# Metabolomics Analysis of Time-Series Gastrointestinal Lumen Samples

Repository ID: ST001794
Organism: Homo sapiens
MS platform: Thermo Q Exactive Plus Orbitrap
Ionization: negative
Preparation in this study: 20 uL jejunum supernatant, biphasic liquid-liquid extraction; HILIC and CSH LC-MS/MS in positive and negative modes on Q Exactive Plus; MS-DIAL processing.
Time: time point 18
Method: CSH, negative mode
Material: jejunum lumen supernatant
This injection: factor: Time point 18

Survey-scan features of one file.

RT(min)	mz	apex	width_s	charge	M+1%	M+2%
11.75	352.9769	1.5e5	3	-	-	-
11.75	384.9699	8.8e4	24	-	-	-
11.76	508.3744	2.8e5	7	-	-	-
11.76	391.4292	2.2e5	8	-	-	-
11.76	578.4147	1.8e5	4	-	-	-
11.76	389.2897	9.5e4	15	-	-	-
11.76	530.9979	6.4e4	3	-	-	-
11.77	316.1031	5.5e5	7	-	-	-
11.77	262.9753	2.7e5	7	-	-	-
11.77	258.0788	8.1e4	8	-	-	-
11.78	269.0875	5.0e5	6	-	-	-
11.78	383.1734	2.8e5	7	-	-	-
11.78	225.1098	2.7e5	5	-	-	-
11.78	240.1050	2.7e5	4	-	-	-
11.78	274.1804	2.5e5	6	-	-	-
11.78	300.1255	2.1e5	5	-	-	-
11.78	417.3034	1.8e5	4	-	-	-
11.78	163.1114	2.6e5	12	-	-	-
11.78	341.1266	1.8e5	5	-	-	-
11.78	508.9835	1.8e5	4	-	-	-
11.78	391.1414	9.3e4	4	-	-	-
11.78	183.0318	7.9e4	11	-	-	-
11.78	255.0717	7.5e4	6	-	-	-
11.79	137.0259	2.6e5	4	-	-	-
11.79	330.9626	1.7e5	5	-	-	-
11.79	466.3264	8.0e4	7	-	-	-
11.80	426.9809	3.1e5	43	-	-	-
11.80	194.9874	2.9e5	6	-	-	-
11.80	468.9684	1.8e5	5	-	-	-
11.80	375.1777	9.6e4	9	-	-	-
11.80	535.3662	8.7e4	8	-	-	-
11.80	370.2584	7.3e4	5	-	-	-
11.81	140.9856	4.0e5	7	-	-	-
11.81	209.0659	1.9e5	8	-	-	-
11.81	277.0272	1.8e5	3	-	-	-
11.81	233.1539	1.5e5	10	-	-	-
11.81	215.0812	1.5e5	5	-	-	-
11.81	304.2116	9.3e4	4	-	-	-
11.81	140.1065	9.0e4	10	-	-	-
11.81	289.0314	7.0e4	6	-	-	-
11.81	434.9793	6.6e4	5	-	-	-
11.81	344.9782	5.2e5	8	-	-	-
11.81	212.0482	2.0e5	4	-	-	-
11.81	188.9703	8.3e4	16	-	-	-
11.81	239.1253	8.2e4	6	-	-	-
11.81	239.0588	7.4e4	5	-	-	-
11.82	298.1291	6.3e5	9	-	-	-
11.82	286.1108	6.1e5	8	-	-	-
11.82	577.4129	5.0e5	9	-	-	-
11.82	356.2795	3.2e5	5	-	-	-
11.82	352.2119	3.1e5	2	-	-	-
11.82	372.2744	2.3e5	6	-	-	-
11.82	445.3524	2.1e5	6	-	-	-
11.82	245.0672	1.7e5	10	-	-	-
11.82	425.3371	1.6e5	9	-	-	-
11.82	138.0181	9.5e4	5	-	-	-
11.82	126.3436	8.2e4	13	-	-	-
11.83	363.2561	2.9e5	6	-	-	-
11.83	137.0260	2.4e5	3	-	-	-
11.83	344.9292	1.6e5	3	-	-	-
11.83	186.0383	9.9e4	7	-	-	-
11.83	316.9770	9.0e4	7	-	-	-
11.83	269.2477	7.3e4	7	-	-	-
11.84	141.0102	2.5e5	4	-	-	-
11.84	294.1785	2.0e5	3	-	-	-
11.84	412.9655	9.9e4	19	-	-	-
11.84	336.9087	6.8e4	5	-	-	-
11.84	240.9447	6.4e4	4	-	-	-
11.84	125.0416	6.3e4	4	-	-	-
11.85	331.2663	6.0e5	29	-	-	-
11.85	344.1344	3.1e5	12	-	-	-
11.85	777.5903	2.5e5	4	1	78	-
11.85	379.2793	1.7e5	5	-	-	-
11.85	558.3274	1.7e5	5	-	-	-
11.85	470.0311	9.1e4	3	-	-	-
11.85	132.0551	7.8e4	10	-	-	-
11.85	820.6404	3.1e5	10	-	-	-
11.85	533.4049	1.7e5	11	-	-	-
11.86	463.0111	2.9e5	9	-	-	-
11.86	497.0006	1.8e5	5	-	-	-
11.86	357.2825	1.7e5	5	-	-	-
11.86	282.2510	1.5e5	5	-	-	-
11.86	392.2705	7.3e4	4	-	-	-
11.87	212.0960	2.9e5	18	-	-	-
11.87	118.9679	1.9e5	5	-	-	-
11.87	156.9795	1.6e5	5	-	-	-
11.88	141.0474	2.7e5	5	-	-	-
11.88	358.9448	2.4e5	2	-	-	-
11.88	339.1987	9.1e4	3	-	-	-
11.88	208.9335	8.3e4	18	-	-	-
11.88	141.0217	3.6e5	19	-	-	-
11.88	480.9885	6.6e4	3	-	-	-
11.89	276.9421	2.2e5	2	-	-	-
11.89	336.9632	2.0e5	7	-	-	-
11.89	262.0201	2.0e5	3	-	-	-
11.89	470.2668	1.6e5	2	-	-	-
11.89	146.0233	8.2e4	16	-	-	-
11.90	492.3608	4.6e5	16	-	-	-
11.90	1001.8043	4.4e5	5	-	-	-
11.90	941.7831	2.3e5	2	-	-	-
